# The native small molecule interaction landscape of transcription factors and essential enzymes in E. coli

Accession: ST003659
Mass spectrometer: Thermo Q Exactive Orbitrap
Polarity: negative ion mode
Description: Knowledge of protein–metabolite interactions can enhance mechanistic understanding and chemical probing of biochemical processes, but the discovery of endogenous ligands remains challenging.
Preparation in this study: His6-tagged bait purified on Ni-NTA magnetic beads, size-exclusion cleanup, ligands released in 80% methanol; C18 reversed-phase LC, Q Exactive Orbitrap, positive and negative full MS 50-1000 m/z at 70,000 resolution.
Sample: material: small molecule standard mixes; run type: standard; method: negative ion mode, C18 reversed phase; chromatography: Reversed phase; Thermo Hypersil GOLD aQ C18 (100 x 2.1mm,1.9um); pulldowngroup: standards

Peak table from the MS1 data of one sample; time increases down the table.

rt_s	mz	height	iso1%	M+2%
302	545.172	8.6e4	-	-
302	576.828	7.8e4	-	-
302	734.152	7.2e4	-	-
303	556.203	9.5e4	-	-
303	572.191	9.0e4	-	-
303	590.790	7.7e4	-	-
303	586.797	6.5e4	-	-
303	717.099	6.0e4	-	-
303	651.794	5.7e4	-	-
303	593.161	5.4e4	-	-
303	606.770	5.3e4	-	-
303	387.275	4.7e4	-	-
304	371.280	1.1e5	-	-
304	443.897	7.0e4	-	-
304	702.118	6.2e4	-	-
304	312.921	1.0e5	-	-
304	475.155	9.9e4	-	-
304	686.139	7.8e4	-	-
304	369.300	7.0e4	-	-
304	608.822	6.7e4	-	-
304	558.873	6.4e4	-	-
304	236.932	5.7e4	-	-
304	397.295	5.2e4	-	-
304	305.054	4.9e4	-	-
304	380.896	4.5e4	-	-
305	701.121	6.7e4	-	-
306	462.865	5.0e4	-	-
307	242.175	5.3e4	-	-
307	702.810	5.1e4	-	-
308	716.096	1.0e5	-	-
308	637.782	1.0e5	-	-
308	560.850	6.3e4	-	-
308	404.207	5.5e4	-	-
308	358.944	5.3e4	-	-
308	257.212	5.2e4	-	-
309	285.207	9.2e4	-	-
309	211.169	6.0e4	-	-
310	264.935	1.1e5	-	-
310	553.829	9.5e4	-	-
310	750.760	9.2e4	-	-
310	704.756	5.9e4	-	-
310	329.160	5.6e4	-	-
310	454.860	4.6e4	-	-
311	584.799	9.8e4	-	-
311	722.768	7.5e4	-	-
311	357.191	6.8e4	-	-
311	964.670	5.2e4	-	-
311	570.819	4.9e4	-	-
312	278.923	9.1e4	-	-
312	503.129	9.0e4	-	-
312	484.835	6.0e4	-	-
312	546.816	5.0e4	-	-
313	794.734	7.1e4	-	-
313	371.316	6.7e4	-	-
313	802.756	5.9e4	-	-
313	782.771	5.8e4	-	-
313	489.827	5.7e4	-	-
313	407.192	5.3e4	-	-
313	366.897	4.9e4	-	-
313	481.113	4.7e4	-	-
313	468.858	4.6e4	-	-
313	573.854	4.3e4	-	-
313	592.789	4.3e4	-	-
314	479.223	1.1e5	-	-
314	618.861	6.7e4	-	-
314	285.243	6.4e4	-	-
314	456.840	6.3e4	-	-
314	666.771	6.2e4	-	-
314	607.825	4.8e4	-	-
315	345.155	5.4e4	-	-
316	393.899	5.5e4	-	-
316	504.861	5.2e4	-	-
317	540.828	1.1e5	-	-
317	442.841	7.5e4	-	-
317	186.972	6.5e4	-	-
317	343.144	6.3e4	-	-
318	704.760	7.5e4	-	-
318	255.066	5.2e4	-	-
319	638.798	6.5e4	-	-
319	504.834	6.5e4	-	-
319	572.868	5.9e4	-	-
319	252.916	4.3e4	-	-
320	810.768	6.2e4	-	-
320	273.134	5.5e4	-	-
320	720.792	5.0e4	-	-
320	620.837	4.9e4	-	-
320	806.719	4.9e4	-	-
321	381.300	7.4e4	-	-
321	573.065	6.3e4	-	-
321	293.928	5.3e4	-	-
322	325.274	1.1e5	-	-
322	431.090	1.1e5	-	-
322	589.043	8.6e4	-	-
322	311.222	5.2e4	-	-
322	385.296	5.0e4	-	-
323	430.891	8.5e4	-	-
323	636.836	7.1e4	-	-
323	428.916	5.4e4	-	-
323	778.757	4.7e4	-	-
323	239.059	1.0e5	-	-
323	407.894	8.6e4	-	-
324	516.825	6.5e4	-	-
324	504.861	5.8e4	-	-
324	295.946	4.4e4	-	-
325	299.222	9.3e4	-	-
325	448.843	7.7e4	-	-
325	892.736	6.1e4	-	-
325	638.834	6.0e4	-	-
325	202.989	5.2e4	-	-
325	624.798	4.8e4	-	-
325	278.950	4.7e4	-	-
326	376.878	1.1e5	-	-
326	397.332	8.9e4	-	-
326	778.811	6.1e4	-	-
326	456.925	5.0e4	-	-
326	695.790	5.0e4	-	-
327	818.735	7.9e4	-	-
327	228.204	5.9e4	-	-
327	848.753	5.1e4	-	-
328	651.818	1.0e5	-	-
328	337.274	8.0e4	-	-
328	688.775	7.6e4	-	-
328	635.819	5.4e4	-	-
328	603.119	4.8e4	-	-
328	370.890	4.4e4	-	-
329	558.834	6.9e4	-	-
329	804.757	6.6e4	-	-
329	358.944	4.2e4	-	-
330	766.737	6.1e4	-	-
331	469.247	5.9e4	-	-
331	623.802	4.2e4	-	-
332	734.764	9.8e4	-	-
332	560.849	6.7e4	-	-
332	519.896	5.1e4	-	-
332	325.112	4.5e4	-	-
333	394.892	1.1e5	-	-
333	834.713	1.0e5	-	-
333	341.269	8.6e4	-	-
333	472.851	6.2e4	-	-
333	778.756	5.4e4	-	-
333	182.945	4.4e4	-	-
334	341.306	1.1e5	-	-
334	640.775	5.1e4	-	-
334	554.804	4.4e4	-	-
335	606.806	9.7e4	-	-
335	536.850	8.4e4	-	-
335	558.872	4.7e4	-	-
335	686.139	4.6e4	-	-
336	395.316	1.2e5	-	-
337	702.808	6.2e4	-	-
337	318.964	6.2e4	-	-
337	510.832	5.5e4	-	-
337	216.987	5.0e4	-	-
337	474.900	4.7e4	-	-
337	311.222	4.4e4	-	-
337	786.775	4.3e4	-	-
337	546.817	4.3e4	-	-
338	492.857	5.9e4	-	-
338	315.254	5.6e4	-	-
338	439.342	5.6e4	-	-
338	722.767	5.4e4	-	-
339	638.775	1.1e5	-	-
339	718.800	8.5e4	-	-
339	492.145	8.2e4	-	-
339	537.836	8.1e4	-	-
339	820.734	7.8e4	-	-
339	490.898	7.0e4	-	-
339	411.347	6.7e4	-	-
339	450.134	5.3e4	-	-
339	481.838	5.0e4	-	-
339	247.962	4.6e4	-	-
340	473.101	1.0e5	-	-
340	505.833	7.7e4	-	-
340	635.840	6.4e4	-	-
340	242.176	6.2e4	-	-
340	360.942	5.0e4	-	-
341	574.811	1.0e5	-	-
342	341.196	6.1e4	-	-
342	440.356	4.9e4	-	-
343	835.715	5.0e4	-	-
344	387.275	8.5e4	-	-
344	355.321	9.5e4	-	-
344	796.750	9.5e4	-	-
344	569.808	7.3e4	-	-
344	429.285	6.2e4	-	-
345	738.744	9.3e4	-	-
345	355.285	9.3e4	-	-
345	360.900	6.5e4	-	-
345	371.174	6.3e4	-	-
345	620.838	5.9e4	-	-
345	804.757	4.9e4	-	-
345	459.888	4.0e4	-	-
346	752.756	5.6e4	-	-
346	456.840	4.6e4	-	-
347	334.941	5.7e4	-	-
347	223.976	5.6e4	-	-
347	836.711	5.3e4	-	-
349	802.756	6.2e4	-	-
350	223.028	8.8e4	-	-
350	850.690	7.0e4	-	-
350	554.803	6.0e4	-	-
350	283.227	5.7e4	-	-
350	243.123	5.7e4	-	-
350	980.650	5.5e4	-	-
350	618.861	5.5e4	-	-
350	257.139	5.3e4	-	-
350	172.957	5.0e4	-	-
350	340.293	4.9e4	-	-
351	421.895	1.2e5	-	-
351	736.781	7.4e4	-	-
351	558.833	6.4e4	-	-
351	323.884	6.3e4	-	-
351	307.922	5.6e4	-	-
352	432.909	1.1e5	-	-
352	614.794	1.0e5	-	-
352	718.801	8.3e4	-	-
352	608.820	4.6e4	-	-
353	734.779	1.0e5	-	-
353	239.201	9.7e4	-	-
353	704.761	7.7e4	-	-
353	356.087	7.1e4	-	-
353	695.790	6.9e4	-	-
353	492.856	6.5e4	-	-
353	423.347	6.3e4	-	-
353	436.867	6.2e4	-	-
353	265.928	6.0e4	-	-
353	832.768	4.7e4	-	-
354	325.274	9.6e4	-	-
354	484.835	5.1e4	-	-
354	763.780	4.4e4	-	-
355	489.827	7.2e4	-	-
356	481.838	5.8e4	-	-
356	228.963	5.0e4	-	-
357	672.796	9.0e4	-	-
357	510.831	4.5e4	-	-
358	455.832	1.2e5	-	-
358	598.815	1.0e5	-	-
358	459.122	9.5e4	-	-
358	327.254	8.9e4	-	-
358	367.321	8.4e4	-	-
358	175.016	8.1e4	-	-
358	601.097	8.0e4	-	-
358	436.875	7.7e4	-	-
358	663.833	6.8e4	-	-
358	230.967	6.8e4	-	-
358	369.300	6.4e4	-	-
358	880.755	5.8e4	-	-
358	508.839	5.2e4	-	-
358	864.730	4.6e4	-	-
358	410.177	4.4e4	-	-
359	617.074	1.1e5	-	-
359	524.850	9.7e4	-	-
359	782.770	9.0e4	-	-
359	325.112	4.9e4	-	-
360	910.720	8.7e4	-	-
360	439.379	8.4e4	-	-
360	576.808	6.3e4	-	-
360	504.835	6.2e4	-	-
360	702.807	5.6e4	-	-
360	443.301	4.2e4	-	-
361	515.148	7.1e4	-	-
361	214.948	5.8e4	-	-
361	327.290	4.9e4	-	-
362	505.833	7.4e4	-	-
362	234.935	5.5e4	-	-
362	836.712	5.1e4	-	-
363	535.873	9.6e4	-	-
363	621.806	7.2e4	-	-
363	720.797	6.9e4	-	-
363	802.756	6.8e4	-	-
363	520.838	6.1e4	-	-
363	454.842	5.1e4	-	-
363	242.176	4.8e4	-	-
363	383.353	1.1e5	-	-
363	512.823	1.1e5	-	-
363	794.790	9.9e4	-	-
363	954.701	7.6e4	-	-
363	379.321	6.9e4	-	-
363	766.737	5.6e4	-	-
364	892.733	8.6e4	-	-
364	360.900	7.2e4	-	-
364	635.839	5.6e4	-	-
364	666.828	5.3e4	-	-
365	646.854	5.7e4	-	-
365	309.910	5.2e4	-	-
366	437.363	1.0e5	-	-
366	848.750	7.4e4	-	-
366	896.734	7.3e4	-	-
366	590.842	6.8e4	-	-
366	922.745	6.0e4	-	-
366	448.843	5.7e4	-	-
366	310.959	5.6e4	-	-
367	792.790	1.2e5	53	-
367	552.846	9.1e4	-	-
367	730.819	7.8e4	-	-
367	964.671	7.3e4	-	-
367	160.981	5.9e4	-	-
367	200.988	4.7e4	-	-
368	169.437	1.2e5	-	-
368	668.789	1.1e5	-	-
368	383.316	8.9e4	-	-
368	654.810	8.0e4	-	-
368	449.239	7.9e4	-	-
368	293.928	7.8e4	-	-
368	520.892	7.7e4	-	-
368	234.935	7.5e4	-	-
368	305.054	7.0e4	-	-
368	471.905	6.8e4	-	-
368	383.175	6.5e4	-	-
368	519.895	6.4e4	-	-
368	652.792	6.3e4	-	-
368	832.764	5.7e4	-	-
368	343.285	5.6e4	-	-
368	448.345	5.3e4	-	-
368	192.167	5.1e4	-	-
369	454.860	7.2e4	-	-
369	704.767	6.0e4	-	-
370	568.842	9.9e4	-	-
370	834.763	5.4e4	-	-
371	520.812	5.7e4	-	-
371	242.176	4.7e4	-	-
372	938.725	9.3e4	-	-
372	295.130	6.2e4	-	-
373	894.736	9.6e4	-	-
373	279.909	7.2e4	-	-
374	397.368	9.6e4	-	-
374	453.395	6.7e4	-	-
374	523.114	6.3e4	-	-
374	604.858	6.1e4	-	-
374	666.828	5.7e4	-	-
374	325.113	5.4e4	-	-
374	482.891	4.3e4	-	-
375	355.197	1.0e5	-	-
375	651.795	1.0e5	-	-
375	443.114	8.0e4	-	-
375	465.233	5.6e4	-	-
376	485.155	1.0e5	-	-
376	385.296	9.8e4	-	-
376	457.316	9.1e4	-	-
376	684.826	5.2e4	-	-
376	560.850	5.1e4	-	-
376	455.142	4.7e4	-	-
376	430.891	4.3e4	-	-
378	397.332	8.4e4	-	-
378	517.897	6.8e4	-	-
378	419.192	5.5e4	-	-
378	227.165	4.4e4	-	-
379	433.332	8.5e4	-	-
379	635.818	8.3e4	-	-
379	474.899	7.5e4	-	-
379	506.852	6.5e4	-	-
379	469.389	6.5e4	-	-
380	568.822	1.0e5	-	-
380	514.863	9.4e4	-	-
380	525.415	5.6e4	-	-
380	567.845	1.2e5	-	-
380	312.904	8.6e4	-	-
380	820.732	7.1e4	-	-
380	458.922	4.5e4	-	-
381	355.321	8.3e4	-	-
381	387.202	7.0e4	-	-
381	620.837	6.8e4	-	-
381	763.779	4.8e4	-	-
381	482.891	4.7e4	-	-
382	552.864	5.3e4	-	-
383	456.857	8.8e4	-	-
383	310.959	5.3e4	-	-
383	781.753	5.3e4	-	-
383	749.800	5.3e4	-	-
384	456.924	7.9e4	-	-
384	876.756	7.6e4	-	-
384	718.802	6.8e4	-	-
384	484.835	6.1e4	-	-
384	964.669	5.1e4	-	-
385	765.776	9.7e4	-	-
385	424.885	8.4e4	-	-
385	922.745	6.5e4	-	-
385	736.780	6.0e4	-	-
386	485.348	7.2e4	-	-
386	443.268	7.1e4	-	-
387	481.426	1.0e5	-	-
387	522.872	5.2e4	-	-
388	409.368	9.0e4	-	-
388	465.394	7.3e4	-	-
388	839.573	5.8e4	-	-
388	305.056	5.7e4	-	-
389	508.873	7.9e4	-	-
389	778.811	7.9e4	-	-
389	573.226	7.6e4	-	-
389	540.889	7.1e4	-	-
389	223.976	6.8e4	-	-
389	228.963	6.6e4	-	-
389	292.938	6.5e4	-	-
389	244.946	6.3e4	-	-
389	304.772	5.4e4	-	-
389	495.404	4.9e4	-	-
390	661.525	8.4e4	-	-
390	411.347	7.3e4	-	-
391	747.069	1.0e5	-	-
391	743.109	9.5e4	-	-
